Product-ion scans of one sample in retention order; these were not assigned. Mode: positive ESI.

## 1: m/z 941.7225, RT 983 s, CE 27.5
91.9531 [41]; 154.8337 [11]; 171.8118 [10]; 228.2379 [12]; 319.2261 [18]; 397.2723 [11]; 450.4974 [12]; 616.9798 [12]; 637.4772 [17]; 661.4768 [25]; 941.7264 [100].

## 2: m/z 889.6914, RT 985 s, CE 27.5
74.0641 [7]; 91.9540 [18]; 98.8557 [9]; 100.0610 [7]; 158.0579 [7]; 317.2114 [9]; 485.0490 [8]; 609.4484 [11]; 611.4648 [11]; 889.6931 [100].

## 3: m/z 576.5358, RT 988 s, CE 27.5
91.9532 [100]; 132.0963 [32]; 258.1020 [33]; 574.6699 [39].

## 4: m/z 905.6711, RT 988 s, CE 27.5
72.9500 [11]; 86.0968 [42]; 91.9496 [36]; 95.9021 [9]; 121.9411 [10]; 146.9824 [17]; 184.0735 [70]; 197.1529 [11]; 216.0074 [11]; 234.9796 [12]; 237.7328 [11]; 485.2992 [15]; 620.3282 [11]; 654.6154 [100]; 778.6031 [56]; 837.6822 [14].

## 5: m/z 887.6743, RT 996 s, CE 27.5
91.9523 [58]; 185.0800 [12]; 191.8082 [14]; 217.8463 [13]; 289.1777 [62]; 488.0227 [13]; 582.0236 [15]; 607.4347 [32]; 638.2625 [13]; 672.1542 [14]; 887.6740 [100].

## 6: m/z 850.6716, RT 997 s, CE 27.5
60.9967 [8]; 91.9536 [31]; 93.9559 [9]; 107.0634 [9]; 146.9812 [11]; 184.0383 [11]; 184.0735 [73]; 850.6768 [100].

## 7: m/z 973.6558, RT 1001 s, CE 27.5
79.0659 [2]; 86.0966 [18]; 91.9523 [15]; 127.0971 [3]; 145.0640 [3]; 146.9820 [16]; 415.0222 [3]; 515.3033 [3]; 520.5348 [3]; 654.6187 [100]; 778.6105 [71]; 783.2670 [3]; 837.6895 [16].

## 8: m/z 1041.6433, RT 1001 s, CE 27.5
83.0756 [4]; 86.0967 [17]; 91.9475 [8]; 91.9537 [14]; 106.0663 [5]; 146.9822 [9]; 357.2558 [4]; 365.9412 [5]; 654.6184 [100]; 736.7000 [6]; 739.3583 [5]; 749.0972 [5]; 778.6115 [95]; 779.4708 [5]; 837.6829 [36]; 910.8809 [5].

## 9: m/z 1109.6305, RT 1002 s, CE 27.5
86.0967 [14]; 91.9483 [11]; 91.9542 [14]; 136.0377 [5]; 146.9826 [8]; 443.6512 [7]; 537.4788 [8]; 654.6188 [84]; 666.6364 [7]; 778.6107 [100]; 837.6861 [54]; 951.5022 [8]; 959.6158 [8].

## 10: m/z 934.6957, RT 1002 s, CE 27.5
91.9509 [100]; 266.1607 [22]; 343.2577 [27]; 667.4071 [27]; 678.1386 [27].

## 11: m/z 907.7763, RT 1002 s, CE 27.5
86.0967 [23]; 91.9501 [23]; 146.9826 [22]; 431.0047 [7]; 575.5028 [8]; 654.6141 [15]; 655.6186 [37]; 656.6249 [100]; 673.5932 [7]; 779.6113 [18]; 780.6175 [79]; 839.6867 [16]; 891.3802 [7].

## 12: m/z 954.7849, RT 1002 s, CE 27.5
91.9487 [100]; 91.9548 [74]; 170.9567 [30]; 331.1695 [30]; 397.6991 [31]; 604.6673 [32]; 655.6229 [37].

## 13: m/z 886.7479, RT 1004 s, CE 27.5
91.9499 [100]; 129.1458 [41]; 135.1162 [52]; 589.4827 [58].

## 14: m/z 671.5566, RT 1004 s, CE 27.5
57.0703 [25]; 91.9528 [77]; 100.8558 [16]; 193.2259 [18]; 461.4637 [20]; 671.5579 [100].

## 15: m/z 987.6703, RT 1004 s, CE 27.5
86.0967 [33]; 91.9476 [19]; 91.9538 [42]; 154.9032 [10]; 199.9979 [9]; 654.6165 [100]; 744.6657 [11]; 778.6101 [68].

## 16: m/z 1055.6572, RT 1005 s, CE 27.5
77.0885 [10]; 86.0972 [25]; 91.9500 [50]; 98.0470 [11]; 159.1657 [12]; 301.6700 [15]; 654.6179 [100]; 778.6116 [93]; 837.6794 [50]; 979.7458 [16].

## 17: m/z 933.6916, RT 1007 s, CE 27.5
91.9508 [100]; 113.9694 [19]; 118.1598 [17]; 445.1584 [24]; 933.6996 [43].

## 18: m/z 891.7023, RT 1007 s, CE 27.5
67.0549 [3]; 91.9501 [13]; 91.9555 [4]; 99.0785 [5]; 319.2263 [6]; 611.4668 [14]; 613.4826 [8]; 635.4647 [4]; 837.7990 [3]; 891.7064 [100].

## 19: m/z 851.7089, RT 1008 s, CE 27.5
67.0546 [35]; 71.0859 [38]; 81.0702 [48]; 83.0859 [29]; 85.1017 [34]; 86.0966 [55]; 91.9483 [52]; 91.9542 [69]; 93.0700 [30]; 95.0858 [60]; 146.9820 [100]; 161.1333 [34]; 184.0739 [95]; 243.2108 [36]; 261.2230 [45]; 337.7732 [34]; 354.2451 [29]; 646.6205 [38]; 668.6197 [35]; 762.1683 [34]; 779.6481 [42]; 792.5933 [39].

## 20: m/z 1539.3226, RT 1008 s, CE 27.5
153.3046 [14]; 160.5169 [11]; 160.7276 [12]; 293.4240 [12]; 342.5892 [14]; 446.6378 [14]; 553.2781 [12]; 637.4795 [24]; 654.6109 [31]; 778.6078 [23]; 779.5890 [23]; 917.7193 [100]; 928.1650 [14]; 1117.3342 [14].

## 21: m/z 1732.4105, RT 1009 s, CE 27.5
137.0090 [4]; 144.4028 [3]; 146.9817 [8]; 150.5022 [3]; 185.7830 [4]; 654.6165 [100]; 655.6197 [39]; 778.6105 [61]; 779.6160 [32]; 837.6852 [20]; 838.6853 [8]; 968.1876 [7]; 1702.3124 [7].

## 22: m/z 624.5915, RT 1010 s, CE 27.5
53.9868 [32]; 91.9482 [45]; 91.9533 [100]; 327.3607 [39]; 388.9691 [42]; 457.3708 [43]; 468.5277 [42]; 526.1013 [51]; 548.0944 [47].

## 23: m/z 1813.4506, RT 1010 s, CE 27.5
184.0718 [14]; 243.7880 [17]; 246.6328 [15]; 310.4660 [16]; 319.2228 [22]; 357.1772 [15]; 450.2906 [18]; 511.8587 [18]; 589.7610 [19]; 637.4830 [52]; 637.9033 [21]; 654.6149 [26]; 917.7266 [100]; 918.7319 [74].

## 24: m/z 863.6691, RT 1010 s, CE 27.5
75.9452 [17]; 91.9503 [81]; 135.0350 [22]; 464.9247 [23]; 505.6017 [19]; 651.4887 [24]; 680.6248 [25]; 841.7274 [21]; 863.6740 [100].

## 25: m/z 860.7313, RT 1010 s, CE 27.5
91.9529 [100]; 106.0653 [21]; 132.9919 [20]; 285.1259 [18]; 376.0826 [18].

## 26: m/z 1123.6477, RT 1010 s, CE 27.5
86.0968 [20]; 91.9478 [25]; 91.9540 [42]; 181.9586 [14]; 189.7709 [18]; 284.2945 [21]; 569.4775 [20]; 654.6171 [100]; 778.6155 [92]; 837.6857 [30]; 897.7211 [16].

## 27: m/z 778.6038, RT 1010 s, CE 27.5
64.9998 [24]; 66.9138 [27]; 91.9494 [92]; 91.9547 [57]; 340.3530 [34]; 389.1939 [37]; 463.0924 [33]; 654.6177 [100].

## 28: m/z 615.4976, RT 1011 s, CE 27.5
69.0700 [67]; 81.0703 [72]; 91.9518 [61]; 109.1014 [69]; 194.8556 [58]; 249.2278 [50]; 264.2689 [100]; 265.2723 [73]; 278.7543 [48].

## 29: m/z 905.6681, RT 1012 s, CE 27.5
77.0809 [1]; 86.0967 [21]; 91.9473 [2]; 91.9535 [4]; 146.9821 [15]; 184.0735 [6]; 455.5302 [1]; 614.6260 [2]; 632.6354 [2]; 634.2290 [1]; 654.6181 [100]; 654.7094 [1]; 671.5602 [1]; 778.6106 [64]; 837.6840 [16].

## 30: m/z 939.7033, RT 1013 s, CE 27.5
79.0193 [20]; 91.9504 [100]; 178.9979 [24]; 317.2096 [40]; 337.2341 [33]; 338.2383 [46]; 635.4607 [48]; 657.4991 [61]; 659.5064 [25]; 673.2115 [26]; 778.3095 [27].

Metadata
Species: Mus musculus
MS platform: Thermo Q Exactive Orbitrap
Material: blood plasma
Medium: control diet
Treatment: vehicle
This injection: chromatography: Reversed phase; Thermo Acclaim C30 (150 x 2.1mm,3um); sample source: Plasma
Title: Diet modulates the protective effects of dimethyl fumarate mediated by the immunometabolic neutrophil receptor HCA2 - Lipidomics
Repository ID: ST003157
